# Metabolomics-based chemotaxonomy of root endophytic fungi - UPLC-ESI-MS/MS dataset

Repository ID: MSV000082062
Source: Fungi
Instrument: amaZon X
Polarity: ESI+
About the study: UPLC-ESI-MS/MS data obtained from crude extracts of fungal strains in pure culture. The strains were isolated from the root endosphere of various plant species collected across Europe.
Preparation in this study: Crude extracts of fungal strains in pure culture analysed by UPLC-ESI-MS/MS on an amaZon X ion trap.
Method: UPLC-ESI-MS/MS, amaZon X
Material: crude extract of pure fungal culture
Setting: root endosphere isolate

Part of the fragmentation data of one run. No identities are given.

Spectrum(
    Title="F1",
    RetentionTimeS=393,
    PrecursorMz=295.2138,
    masses=[179.034, 180.020, 181.041, 205.007, 257.142, 263.122, 275.105, 276.066, 276.280, 277.094, 278.167],
    heights=[205, 38, 138, 23, 38, 36, 119, 43, 21, 999, 113]
)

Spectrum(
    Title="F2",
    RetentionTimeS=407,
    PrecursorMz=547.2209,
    masses=[232.974, 292.889, 294.928, 299.975, 359.996, 360.951, 361.999, 365.287, 383.271, 384.194, 420.045, 421.014, 422.012, 460.078, 462.092, 528.202, 529.195, 530.081],
    heights=[50, 64, 51, 37, 300, 63, 114, 36, 55, 59, 999, 216, 283, 103, 41, 736, 265, 68]
)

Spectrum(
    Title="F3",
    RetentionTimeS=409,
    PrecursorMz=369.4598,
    masses=[153.073, 161.109, 185.114, 189.166, 201.153, 203.142, 205.095, 215.180, 267.147, 293.158, 311.193, 321.251, 333.221, 339.193, 341.237, 350.013, 351.210, 352.257],
    heights=[97, 153, 82, 120, 198, 129, 84, 145, 87, 153, 150, 167, 117, 106, 80, 91, 999, 106]
)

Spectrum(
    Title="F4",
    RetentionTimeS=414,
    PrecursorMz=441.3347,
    masses=[201.991, 346.115, 353.054, 365.198, 382.240, 385.256, 395.076, 396.241, 405.184, 406.097, 411.203, 412.227, 413.263, 414.338, 422.113, 423.244, 424.068, 425.220],
    heights=[129, 170, 184, 115, 114, 128, 238, 153, 242, 139, 522, 131, 999, 168, 260, 859, 616, 283]
)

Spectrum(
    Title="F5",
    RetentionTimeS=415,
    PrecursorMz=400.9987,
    masses=[189.197, 198.979, 215.162, 273.211, 289.142, 335.232, 337.216, 347.200, 353.227, 354.212, 355.174, 363.194, 365.224, 366.223, 371.231, 381.227, 383.184, 384.206],
    heights=[71, 51, 54, 49, 77, 59, 91, 47, 172, 67, 85, 54, 454, 111, 77, 315, 999, 210]
)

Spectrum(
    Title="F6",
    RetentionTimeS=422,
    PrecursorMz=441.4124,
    masses=[249.077, 263.136, 293.071, 295.193, 298.127, 346.127, 358.084, 392.018, 393.150, 405.186, 406.105, 411.283, 413.213, 421.202, 422.143, 423.187, 424.171, 425.204],
    heights=[80, 92, 109, 81, 82, 128, 126, 89, 85, 227, 147, 262, 191, 277, 542, 999, 488, 372]
)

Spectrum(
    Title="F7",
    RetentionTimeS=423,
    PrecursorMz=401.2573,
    masses=[185.155, 199.138, 247.089, 271.154, 275.111, 289.145, 307.299, 323.240, 335.233, 337.236, 347.271, 353.214, 355.260, 365.206, 366.215, 381.227, 383.213, 384.203],
    heights=[38, 38, 35, 33, 37, 37, 39, 52, 67, 72, 97, 85, 51, 585, 121, 100, 999, 193]
)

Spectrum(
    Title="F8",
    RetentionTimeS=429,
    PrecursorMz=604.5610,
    masses=[233.085, 354.111, 372.097, 499.165, 500.151, 517.141, 527.149, 540.126, 544.149, 545.194, 556.142, 558.159, 568.193, 569.112, 574.191, 576.159, 586.170, 587.185],
    heights=[174, 162, 355, 888, 247, 219, 281, 198, 514, 256, 170, 269, 322, 218, 262, 195, 999, 254]
)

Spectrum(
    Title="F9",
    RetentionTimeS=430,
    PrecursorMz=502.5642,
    masses=[210.957, 238.990, 295.029, 296.023, 313.980, 314.351, 314.701, 315.051, 340.380, 390.043, 400.088, 417.033, 417.957, 473.081, 474.073, 475.083, 483.334, 487.147],
    heights=[199, 400, 859, 111, 252, 74, 134, 76, 113, 84, 188, 79, 131, 999, 289, 87, 110, 127]
)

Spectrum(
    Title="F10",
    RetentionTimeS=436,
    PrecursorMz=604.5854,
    masses=[233.087, 372.069, 441.245, 499.202, 500.122, 516.088, 517.209, 527.163, 529.113, 544.120, 557.049, 558.156, 568.098, 569.166, 574.197, 585.274, 586.122, 587.156],
    heights=[254, 406, 235, 661, 242, 170, 210, 247, 244, 340, 183, 345, 245, 297, 407, 432, 999, 600]
)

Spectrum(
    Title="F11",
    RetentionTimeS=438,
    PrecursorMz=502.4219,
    masses=[336.095, 365.065, 367.154, 429.093, 439.062, 442.153, 455.089, 457.165, 463.195, 473.163, 475.199, 482.235, 483.187, 484.165, 485.136, 486.222, 492.007, 492.679],
    heights=[260, 622, 273, 338, 339, 349, 447, 389, 227, 737, 267, 274, 999, 704, 904, 282, 300, 342]
)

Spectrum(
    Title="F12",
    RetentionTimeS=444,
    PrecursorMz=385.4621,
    masses=[199.161, 201.151, 203.191, 215.120, 231.144, 255.163, 267.206, 291.169, 311.312, 321.255, 337.218, 338.196, 339.228, 340.217, 349.191, 350.210, 367.236, 368.222],
    heights=[32, 46, 26, 43, 51, 29, 28, 31, 29, 79, 69, 28, 132, 36, 220, 84, 999, 239]
)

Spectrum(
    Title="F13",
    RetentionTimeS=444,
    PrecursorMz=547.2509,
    masses=[349.254, 367.237, 368.234, 385.240, 386.223],
    heights=[36, 141, 46, 999, 238]
)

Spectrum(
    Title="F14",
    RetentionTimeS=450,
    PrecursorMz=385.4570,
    masses=[199.084, 201.216, 213.142, 215.156, 231.123, 255.145, 291.187, 309.190, 311.224, 321.241, 337.218, 339.215, 340.246, 349.255, 350.195, 367.221, 368.226, 369.231],
    heights=[32, 37, 45, 32, 94, 59, 48, 44, 34, 89, 55, 104, 40, 246, 58, 999, 261, 36]
)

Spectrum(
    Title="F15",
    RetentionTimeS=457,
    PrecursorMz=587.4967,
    masses=[351.078, 352.069, 353.105, 395.268, 423.224, 424.200, 425.262, 426.210, 503.195, 541.299, 557.251, 558.213, 559.199, 560.256, 567.157, 568.136, 569.226, 570.227],
    heights=[50, 53, 106, 122, 670, 204, 701, 159, 63, 130, 999, 479, 207, 74, 73, 61, 266, 291]
)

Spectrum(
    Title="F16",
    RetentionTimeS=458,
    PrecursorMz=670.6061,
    masses=[271.083, 277.106, 323.097, 324.120, 422.177, 423.176, 424.192, 464.149, 550.214, 585.192, 586.200, 592.225, 610.198, 611.159, 612.199, 651.234, 652.233, 653.244],
    heights=[42, 68, 278, 40, 999, 174, 36, 29, 60, 71, 34, 29, 419, 89, 31, 40, 107, 62]
)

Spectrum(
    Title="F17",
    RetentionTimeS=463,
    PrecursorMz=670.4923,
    masses=[271.032, 323.102, 324.058, 422.199, 423.162, 464.112, 550.161, 587.242, 592.201, 610.218, 611.180, 612.201, 651.173, 652.174, 653.138],
    heights=[27, 305, 76, 999, 235, 22, 53, 25, 27, 313, 125, 32, 28, 69, 41]
)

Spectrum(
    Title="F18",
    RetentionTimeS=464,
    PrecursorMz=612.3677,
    masses=[255.121, 265.126, 271.041, 354.180, 364.176, 365.147, 382.143, 385.199, 436.193, 492.182, 552.216, 553.193, 554.159, 582.333, 592.220, 593.151, 594.236, 595.074],
    heights=[70, 162, 73, 121, 845, 101, 126, 50, 37, 94, 999, 325, 110, 30, 31, 65, 68, 51]
)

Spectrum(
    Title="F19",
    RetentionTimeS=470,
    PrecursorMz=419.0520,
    masses=[189.103, 203.197, 311.171, 327.234, 329.171, 337.190, 353.218, 357.230, 365.206, 366.247, 371.228, 381.249, 383.206, 384.233, 399.203, 400.231, 401.196, 402.224],
    heights=[99, 43, 110, 49, 87, 59, 55, 102, 397, 50, 64, 98, 724, 165, 242, 71, 999, 193]
)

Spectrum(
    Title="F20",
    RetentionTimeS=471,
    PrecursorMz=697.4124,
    masses=[265.116, 356.095, 357.182, 364.186, 365.152, 406.178, 436.151, 492.160, 493.261, 550.153, 552.217, 553.212, 554.218, 637.241, 638.256, 678.201, 679.214, 680.249],
    heights=[55, 285, 36, 218, 33, 40, 23, 49, 37, 29, 999, 269, 86, 64, 34, 29, 34, 37]
)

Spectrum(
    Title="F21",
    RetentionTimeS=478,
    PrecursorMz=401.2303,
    masses=[147.108, 159.072, 173.094, 199.142, 213.170, 231.149, 257.162, 275.139, 303.103, 347.178, 355.236, 365.206, 366.211, 371.208, 381.189, 382.243, 383.199, 384.200],
    heights=[35, 35, 35, 50, 38, 35, 36, 78, 70, 77, 51, 305, 104, 35, 76, 41, 999, 176]
)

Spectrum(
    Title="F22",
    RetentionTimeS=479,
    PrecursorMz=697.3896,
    masses=[354.257, 356.065, 357.129, 364.154, 406.172, 423.140, 450.207, 492.024, 492.255, 534.177, 552.205, 553.249, 554.194, 637.308, 638.174, 677.189, 679.209, 680.375],
    heights=[34, 253, 31, 120, 43, 35, 37, 36, 34, 35, 999, 220, 32, 116, 59, 55, 100, 65]
)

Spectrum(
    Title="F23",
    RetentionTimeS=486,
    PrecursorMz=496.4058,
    masses=[183.110, 198.178, 242.177, 243.121, 255.095, 300.141, 301.231, 423.075, 478.259, 479.184, 480.374],
    heights=[67, 28, 999, 98, 172, 239, 21, 26, 30, 40, 20]
)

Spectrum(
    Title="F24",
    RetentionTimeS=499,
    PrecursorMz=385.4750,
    masses=[119.108, 135.096, 149.156, 173.114, 185.077, 199.108, 201.160, 213.039, 215.121, 217.145, 231.036, 311.258, 321.250, 339.281, 349.192, 350.280, 367.228, 368.238],
    heights=[183, 124, 152, 144, 156, 121, 174, 170, 123, 125, 230, 170, 259, 263, 455, 143, 999, 129]
)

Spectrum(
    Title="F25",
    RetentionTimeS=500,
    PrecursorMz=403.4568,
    masses=[187.153, 189.121, 201.148, 203.087, 215.205, 217.173, 247.161, 289.091, 321.200, 338.223, 339.243, 349.203, 350.269, 357.213, 367.208, 368.214, 385.208, 386.234],
    heights=[39, 38, 81, 58, 69, 38, 37, 62, 41, 46, 91, 283, 38, 42, 798, 127, 999, 342]
)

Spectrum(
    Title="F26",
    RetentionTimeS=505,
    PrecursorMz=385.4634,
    masses=[145.097, 161.150, 163.185, 185.141, 201.137, 213.142, 215.181, 217.124, 231.135, 275.160, 311.171, 321.238, 337.205, 339.228, 349.217, 350.178, 367.223, 368.232],
    heights=[80, 80, 80, 104, 138, 337, 223, 88, 298, 87, 79, 186, 129, 230, 402, 108, 999, 226]
)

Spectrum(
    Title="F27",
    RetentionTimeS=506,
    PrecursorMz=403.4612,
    masses=[187.158, 189.166, 201.131, 215.197, 227.179, 229.135, 291.213, 309.186, 321.249, 337.257, 339.244, 349.214, 350.217, 357.239, 367.228, 368.227, 385.227, 386.223],
    heights=[38, 38, 36, 38, 31, 35, 35, 32, 44, 56, 57, 148, 54, 32, 605, 135, 999, 192]
)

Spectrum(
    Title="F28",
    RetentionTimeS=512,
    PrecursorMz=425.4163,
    masses=[253.226, 277.018, 284.054, 295.161, 320.380, 356.086, 358.085, 363.183, 365.125, 369.138, 387.194, 389.270, 393.144, 405.169, 406.211, 407.256, 408.231, 409.214],
    heights=[27, 36, 28, 30, 25, 25, 43, 30, 32, 35, 76, 31, 25, 999, 325, 122, 47, 47]
)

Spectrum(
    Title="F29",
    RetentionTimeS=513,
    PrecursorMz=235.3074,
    masses=[105.091, 144.083, 147.111, 157.071, 159.119, 161.035, 162.110, 165.077, 175.084, 176.081, 179.106, 185.100, 189.124, 191.106, 193.136, 203.060, 207.109, 217.152],
    heights=[129, 200, 558, 310, 841, 258, 163, 284, 530, 454, 188, 437, 999, 537, 337, 623, 452, 132]
)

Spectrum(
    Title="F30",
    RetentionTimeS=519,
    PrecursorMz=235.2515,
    masses=[119.114, 131.051, 139.081, 147.080, 149.097, 157.070, 159.101, 161.155, 175.096, 176.119, 185.080, 189.084, 191.096, 193.103, 203.035, 205.047, 207.118, 217.078],
    heights=[256, 212, 152, 335, 182, 455, 960, 194, 629, 226, 571, 999, 595, 249, 491, 399, 245, 362]
)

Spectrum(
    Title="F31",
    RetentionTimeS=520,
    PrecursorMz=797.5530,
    masses=[323.162, 338.055, 381.175, 398.101, 422.180, 423.199, 437.149, 438.193, 592.192, 593.158, 652.223, 653.205, 654.167, 677.140, 737.255, 738.248, 763.165, 779.289],
    heights=[198, 46, 51, 343, 534, 160, 410, 108, 121, 47, 999, 261, 33, 38, 362, 106, 45, 48]
)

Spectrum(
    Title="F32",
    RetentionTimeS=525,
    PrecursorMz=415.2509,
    masses=[117.123, 119.074, 120.085, 127.025, 133.052, 183.022, 246.810, 247.026, 251.052, 277.019, 279.166, 295.049, 379.184, 385.174, 391.703, 395.259, 396.187, 397.195],
    heights=[37, 999, 91, 40, 176, 32, 36, 41, 37, 111, 49, 392, 49, 52, 32, 123, 54, 273]
)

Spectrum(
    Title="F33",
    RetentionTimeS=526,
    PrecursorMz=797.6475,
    masses=[323.158, 324.111, 337.192, 338.075, 340.094, 398.107, 399.068, 422.176, 423.209, 437.154, 592.165, 593.167, 652.198, 653.184, 654.170, 737.260, 738.256, 779.346],
    heights=[87, 30, 32, 48, 30, 230, 68, 326, 92, 33, 192, 60, 999, 209, 50, 245, 60, 38]
)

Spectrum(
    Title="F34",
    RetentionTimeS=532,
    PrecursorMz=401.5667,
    masses=[147.107, 165.118, 173.119, 199.125, 201.120, 213.132, 231.138, 249.133, 255.147, 267.150, 285.170, 337.223, 347.230, 353.182, 365.232, 366.217, 383.214, 384.202],
    heights=[67, 67, 68, 90, 73, 76, 102, 82, 96, 95, 151, 69, 101, 71, 480, 119, 999, 236]
)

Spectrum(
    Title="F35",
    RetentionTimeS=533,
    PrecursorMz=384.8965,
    masses=[201.156, 215.191, 217.114, 227.170, 231.180, 233.110, 257.175, 319.260, 335.265, 337.213, 339.226, 347.174, 348.201, 349.164, 355.228, 365.204, 366.197, 367.191],
    heights=[92, 208, 95, 130, 77, 144, 68, 75, 92, 167, 99, 127, 69, 123, 129, 999, 258, 351]
)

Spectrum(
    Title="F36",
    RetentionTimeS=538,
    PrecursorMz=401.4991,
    masses=[159.068, 165.115, 201.119, 213.175, 227.139, 231.179, 267.105, 273.196, 285.147, 337.168, 347.183, 349.194, 365.230, 366.177, 367.176, 383.208, 384.218, 385.211],
    heights=[100, 100, 110, 109, 88, 95, 112, 89, 128, 108, 91, 96, 424, 132, 229, 999, 182, 538]
)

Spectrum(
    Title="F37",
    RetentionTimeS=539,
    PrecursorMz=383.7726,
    masses=[201.101, 213.091, 215.147, 225.150, 231.135, 257.137, 267.160, 271.087, 295.178, 309.171, 311.138, 319.186, 337.183, 339.244, 349.207, 364.144, 365.230, 367.213],
    heights=[137, 125, 256, 128, 188, 110, 194, 127, 155, 190, 111, 124, 141, 233, 364, 118, 872, 999]
)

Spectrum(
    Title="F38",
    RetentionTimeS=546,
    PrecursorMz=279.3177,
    masses=[101.116, 121.074, 131.022, 134.116, 135.153, 149.058, 156.990, 163.112, 175.210, 177.022, 179.057, 207.178, 221.023, 223.090, 241.147, 243.143, 259.137, 261.101],
    heights=[220, 367, 219, 195, 639, 424, 205, 198, 302, 238, 177, 236, 147, 586, 148, 170, 999, 252]
)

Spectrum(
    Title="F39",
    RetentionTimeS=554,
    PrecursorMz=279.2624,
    masses=[121.128, 135.134, 147.112, 161.163, 163.106, 167.100, 175.145, 189.053, 193.140, 195.053, 207.113, 217.149, 221.095, 231.170, 241.159, 242.108, 259.172, 260.174],
    heights=[187, 116, 118, 150, 192, 162, 121, 126, 198, 113, 544, 431, 294, 314, 999, 146, 915, 171]
)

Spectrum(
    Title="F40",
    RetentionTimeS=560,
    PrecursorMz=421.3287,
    masses=[152.004, 180.033, 235.053, 253.128, 265.126, 275.142, 291.049, 293.111, 295.138, 335.152, 336.192, 361.124, 363.153, 379.198, 385.204, 387.191, 403.221, 405.183],
    heights=[216, 34, 31, 81, 39, 29, 39, 226, 66, 126, 28, 80, 34, 50, 32, 70, 57, 999]
)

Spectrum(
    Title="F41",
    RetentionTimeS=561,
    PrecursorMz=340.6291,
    masses=[155.146, 186.197, 187.160, 200.189, 227.897, 229.128, 237.020, 239.117, 241.002, 245.106, 265.096, 283.144, 293.205, 294.158, 303.207, 312.229, 321.154, 322.328],
    heights=[999, 789, 114, 384, 78, 143, 145, 84, 83, 118, 90, 78, 261, 116, 92, 106, 344, 89]
)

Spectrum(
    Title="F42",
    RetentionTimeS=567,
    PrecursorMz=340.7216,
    masses=[125.140, 155.086, 156.192, 183.102, 186.208, 187.080, 211.075, 213.173, 227.116, 229.019, 243.137, 253.191, 265.145, 267.104, 293.181, 295.191, 321.160, 323.133],
    heights=[70, 692, 59, 57, 999, 82, 135, 171, 70, 48, 39, 127, 93, 51, 55, 95, 154, 61]
)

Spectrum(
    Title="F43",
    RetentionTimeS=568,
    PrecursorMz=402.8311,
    masses=[175.166, 189.154, 215.147, 227.189, 229.154, 231.180, 269.210, 285.204, 287.178, 339.212, 355.191, 357.202, 365.230, 366.234, 367.248, 383.229, 384.199, 385.208],
    heights=[174, 180, 175, 174, 217, 343, 164, 217, 530, 240, 187, 436, 886, 273, 454, 999, 253, 736]
)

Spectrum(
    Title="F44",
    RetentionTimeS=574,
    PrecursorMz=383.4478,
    masses=[135.100, 157.120, 161.104, 171.135, 187.178, 203.199, 213.152, 214.179, 231.143, 232.110, 305.236, 319.175, 325.147, 337.231, 339.176, 347.182, 365.222, 366.221],
    heights=[69, 50, 26, 61, 39, 110, 999, 162, 762, 65, 26, 47, 34, 41, 54, 27, 147, 41]
)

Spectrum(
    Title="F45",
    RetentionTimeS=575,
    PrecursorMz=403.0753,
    masses=[201.158, 203.168, 215.028, 233.172, 241.176, 255.207, 265.169, 283.151, 284.188, 339.222, 349.191, 355.271, 365.152, 367.251, 383.197, 384.251, 385.198, 386.259],
    heights=[104, 74, 79, 71, 78, 132, 87, 170, 84, 152, 178, 112, 242, 661, 999, 194, 880, 109]
)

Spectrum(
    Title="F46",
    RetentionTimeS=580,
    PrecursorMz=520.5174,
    masses=[184.036, 185.062, 501.345, 502.271, 503.284],
    heights=[999, 50, 27, 860, 200]
)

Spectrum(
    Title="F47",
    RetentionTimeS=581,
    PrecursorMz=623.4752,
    masses=[277.079, 295.204, 350.953, 351.166, 369.132, 370.086, 405.134, 423.172, 424.201, 441.144, 477.201, 478.207, 495.183, 496.169, 551.148, 552.179, 569.176, 570.198],
    heights=[51, 54, 41, 41, 430, 55, 60, 999, 179, 158, 475, 76, 421, 57, 608, 243, 755, 166]
)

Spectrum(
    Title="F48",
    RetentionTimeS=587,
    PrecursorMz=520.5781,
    masses=[184.084, 185.083, 236.088, 265.090, 266.079, 277.127, 297.137, 315.145, 356.339, 365.118, 501.246, 502.312, 503.286, 504.353],
    heights=[377, 27, 59, 322, 34, 52, 44, 39, 26, 52, 32, 999, 330, 22]
)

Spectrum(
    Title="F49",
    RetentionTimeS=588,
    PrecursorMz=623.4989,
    masses=[333.166, 351.155, 369.089, 423.168, 424.276, 441.145, 477.108, 495.175, 508.148, 551.141, 569.292, 587.118, 588.246, 604.164, 604.995, 605.256, 606.307, 607.326],
    heights=[141, 140, 455, 928, 210, 182, 225, 471, 397, 784, 281, 130, 146, 766, 240, 999, 266, 228]
)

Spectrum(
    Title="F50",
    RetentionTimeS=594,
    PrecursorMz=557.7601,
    masses=[229.063, 243.195, 258.987, 259.995, 261.159, 279.196, 280.240, 319.252, 320.140, 403.304, 416.233, 521.384, 522.357, 538.217, 538.442, 539.334, 540.318, 541.262],
    heights=[310, 196, 199, 180, 380, 969, 178, 236, 180, 423, 269, 579, 287, 207, 219, 999, 919, 257]
)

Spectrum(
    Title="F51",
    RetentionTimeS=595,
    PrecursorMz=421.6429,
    masses=[152.039, 180.060, 181.046, 206.011, 225.165, 229.058, 255.142, 277.069, 283.145, 293.108, 294.099, 295.059, 361.135, 377.177, 387.182, 403.171, 404.190, 405.190],
    heights=[436, 159, 94, 95, 123, 91, 70, 85, 72, 647, 67, 130, 768, 80, 139, 277, 72, 999]
)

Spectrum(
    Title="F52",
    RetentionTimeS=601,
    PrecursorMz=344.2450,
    masses=[102.117, 118.086, 120.106, 121.112, 268.293, 282.215, 298.349, 300.296, 301.290],
    heights=[430, 33, 842, 32, 33, 49, 54, 999, 100]
)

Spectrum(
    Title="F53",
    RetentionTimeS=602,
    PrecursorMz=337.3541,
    masses=[221.102, 223.160, 225.107, 227.202, 237.126, 239.165, 249.144, 251.258, 264.174, 267.122, 277.140, 281.151, 291.168, 292.157, 293.167, 295.218, 319.154, 320.194],
    heights=[189, 105, 42, 49, 54, 94, 82, 42, 36, 192, 133, 50, 999, 218, 47, 42, 331, 110]
)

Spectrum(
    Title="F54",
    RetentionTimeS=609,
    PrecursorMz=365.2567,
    masses=[191.091, 209.100, 211.156, 213.164, 225.144, 249.174, 251.194, 265.179, 266.195, 267.169, 269.134, 277.126, 295.132, 305.195, 319.206, 320.206, 323.206, 347.182],
    heights=[170, 170, 171, 257, 228, 247, 239, 445, 822, 355, 170, 235, 181, 446, 999, 178, 208, 586]
)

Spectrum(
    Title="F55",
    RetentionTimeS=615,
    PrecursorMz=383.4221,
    masses=[135.028, 153.030, 157.136, 171.135, 187.175, 203.168, 213.170, 214.130, 215.130, 231.122, 267.124, 319.227, 325.201, 337.115, 339.171, 347.185, 365.201, 366.177],
    heights=[57, 55, 73, 52, 49, 98, 999, 149, 92, 665, 63, 91, 55, 123, 128, 87, 429, 59]
)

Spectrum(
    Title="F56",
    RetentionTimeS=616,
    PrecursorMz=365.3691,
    masses=[169.108, 211.117, 213.159, 223.121, 225.135, 226.129, 249.134, 251.133, 253.171, 265.215, 266.186, 267.159, 277.142, 295.137, 305.173, 319.197, 321.244, 347.171],
    heights=[142, 145, 261, 345, 424, 145, 159, 216, 183, 273, 421, 211, 231, 271, 327, 999, 140, 713]
)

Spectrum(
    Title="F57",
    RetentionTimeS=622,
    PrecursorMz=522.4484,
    masses=[183.089, 184.053, 185.077, 221.179, 326.866, 367.243, 385.303, 438.053, 441.138, 441.996, 451.114, 452.068, 475.492, 479.979, 503.242, 504.284, 505.320, 506.415],
    heights=[36, 999, 43, 23, 26, 25, 26, 23, 36, 25, 33, 36, 27, 24, 77, 779, 209, 33]
)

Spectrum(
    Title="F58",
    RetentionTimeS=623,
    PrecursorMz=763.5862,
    masses=[364.175, 563.162, 574.233, 594.166, 634.203, 635.177, 701.267, 715.201, 717.271, 719.278, 720.337, 727.307, 728.177, 743.262, 744.295, 745.267, 746.381, 761.465],
    heights=[248, 217, 353, 383, 849, 333, 422, 246, 436, 714, 239, 273, 225, 999, 649, 801, 487, 317]
)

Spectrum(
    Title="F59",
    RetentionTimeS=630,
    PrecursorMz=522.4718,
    masses=[184.044, 504.305, 505.302, 506.296],
    heights=[267, 999, 225, 30]
)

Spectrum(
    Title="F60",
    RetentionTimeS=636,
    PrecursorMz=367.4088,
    masses=[157.125, 187.107, 211.130, 213.148, 225.153, 227.138, 228.157, 229.139, 239.164, 251.184, 253.186, 267.182, 271.103, 297.175, 307.170, 321.230, 322.219, 349.207],
    heights=[110, 209, 100, 101, 126, 999, 285, 391, 146, 131, 225, 92, 138, 113, 107, 579, 150, 207]
)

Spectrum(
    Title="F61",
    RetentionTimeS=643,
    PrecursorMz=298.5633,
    masses=[163.177, 165.118, 253.112, 268.272, 270.272],
    heights=[287, 52, 999, 506, 272]
)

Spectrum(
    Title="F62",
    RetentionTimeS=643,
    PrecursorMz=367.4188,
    masses=[187.111, 201.137, 215.161, 225.093, 227.170, 228.150, 229.145, 243.151, 251.131, 253.133, 255.226, 271.141, 307.236, 311.163, 321.194, 322.211, 349.215, 350.080],
    heights=[274, 152, 154, 213, 999, 520, 415, 208, 269, 246, 171, 162, 195, 174, 895, 323, 591, 220]
)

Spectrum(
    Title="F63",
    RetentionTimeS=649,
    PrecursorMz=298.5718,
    masses=[121.115, 147.022, 158.991, 163.115, 183.176, 184.022, 209.147, 215.241, 225.178, 227.177, 238.084, 243.167, 251.053, 255.116, 278.147, 279.162, 281.190, 282.147],
    heights=[55, 184, 140, 115, 256, 280, 31, 44, 194, 32, 89, 112, 107, 81, 68, 999, 131, 76]
)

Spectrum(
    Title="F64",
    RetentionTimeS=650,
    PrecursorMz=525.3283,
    masses=[152.037, 180.045, 181.042, 235.046, 277.061, 278.969, 293.080, 294.081, 295.126, 309.125, 337.102, 361.130, 362.164, 363.206, 393.126, 394.104, 407.118, 421.175],
    heights=[367, 65, 130, 122, 58, 32, 999, 176, 247, 63, 107, 109, 33, 73, 277, 35, 55, 152]
)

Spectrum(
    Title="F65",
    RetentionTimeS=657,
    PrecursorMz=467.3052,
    masses=[151.035, 177.078, 179.052, 219.109, 221.083, 225.041, 235.081, 236.094, 237.070, 279.142, 303.143, 305.180, 335.135, 336.131, 349.104, 354.984, 356.080, 363.171],
    heights=[75, 72, 296, 45, 196, 55, 289, 999, 139, 174, 80, 62, 169, 55, 84, 56, 59, 52]
)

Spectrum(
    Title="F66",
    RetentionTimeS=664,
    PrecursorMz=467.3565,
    masses=[152.024, 179.025, 180.026, 208.066, 219.084, 221.077, 225.023, 235.103, 236.108, 237.055, 279.124, 283.144, 293.133, 319.103, 321.114, 349.190, 421.145, 451.229],
    heights=[69, 508, 63, 81, 91, 275, 88, 542, 999, 226, 214, 91, 77, 72, 221, 103, 94, 72]
)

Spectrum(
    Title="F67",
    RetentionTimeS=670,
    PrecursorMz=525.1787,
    masses=[152.033, 179.980, 181.051, 265.067, 277.121, 293.128, 293.682, 294.051, 295.101, 296.190, 337.125, 338.144, 363.082, 391.206, 407.123, 421.211, 463.210, 509.276],
    heights=[360, 94, 193, 71, 96, 999, 56, 200, 286, 42, 835, 83, 48, 151, 44, 55, 67, 110]
)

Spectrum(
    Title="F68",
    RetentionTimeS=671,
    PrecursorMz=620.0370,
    masses=[499.338, 500.328, 501.271, 539.307, 540.292],
    heights=[999, 259, 30, 115, 36]
)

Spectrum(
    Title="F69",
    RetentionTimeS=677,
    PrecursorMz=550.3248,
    masses=[171.105, 236.063, 237.039, 238.053, 272.136, 293.107, 294.064, 295.076, 335.179, 379.114, 394.118, 421.164, 448.236, 449.303, 504.413, 522.336, 533.257],
    heights=[26, 999, 122, 100, 35, 60, 116, 50, 21, 56, 20, 55, 34, 21, 57, 30, 28]
)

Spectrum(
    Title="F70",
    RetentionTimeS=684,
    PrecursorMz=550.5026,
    masses=[235.100, 236.074, 237.075, 238.076, 293.100, 294.092, 295.153, 393.169, 405.292, 421.236, 422.209, 465.237, 489.258, 491.210, 504.346, 531.329, 532.264, 533.227],
    heights=[92, 999, 229, 85, 273, 207, 204, 138, 81, 223, 75, 73, 111, 72, 90, 235, 106, 185]
)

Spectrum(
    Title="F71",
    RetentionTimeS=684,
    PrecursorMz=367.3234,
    masses=[157.121, 159.142, 187.181, 225.163, 227.165, 228.157, 229.173, 239.138, 243.120, 251.140, 253.167, 267.155, 271.146, 283.151, 307.196, 321.213, 322.225, 349.211],
    heights=[160, 80, 158, 177, 999, 321, 470, 106, 78, 104, 161, 90, 107, 77, 186, 664, 114, 217]
)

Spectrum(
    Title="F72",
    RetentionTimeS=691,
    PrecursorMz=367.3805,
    masses=[157.074, 171.139, 187.092, 213.128, 215.153, 225.180, 227.180, 228.230, 229.148, 251.209, 253.155, 265.091, 271.152, 297.107, 307.198, 311.174, 321.211, 349.211],
    heights=[135, 164, 136, 127, 151, 242, 999, 293, 516, 154, 153, 124, 148, 161, 354, 147, 749, 423]
)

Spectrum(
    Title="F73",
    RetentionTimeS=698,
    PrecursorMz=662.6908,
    masses=[218.093, 219.055, 336.115, 337.078, 338.180, 354.153, 367.185, 449.229, 450.198, 543.317, 549.250, 550.261, 551.269],
    heights=[126, 23, 766, 117, 34, 90, 22, 316, 78, 46, 999, 259, 42]
)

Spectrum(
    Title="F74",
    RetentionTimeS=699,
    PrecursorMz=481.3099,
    masses=[152.044, 179.881, 180.086, 181.089, 235.102, 266.073, 277.115, 293.083, 294.065, 295.137, 353.171, 361.211, 379.177, 397.138, 407.162, 421.148, 422.112, 423.125],
    heights=[840, 96, 122, 170, 76, 72, 79, 832, 292, 199, 64, 89, 115, 123, 248, 999, 70, 93]
)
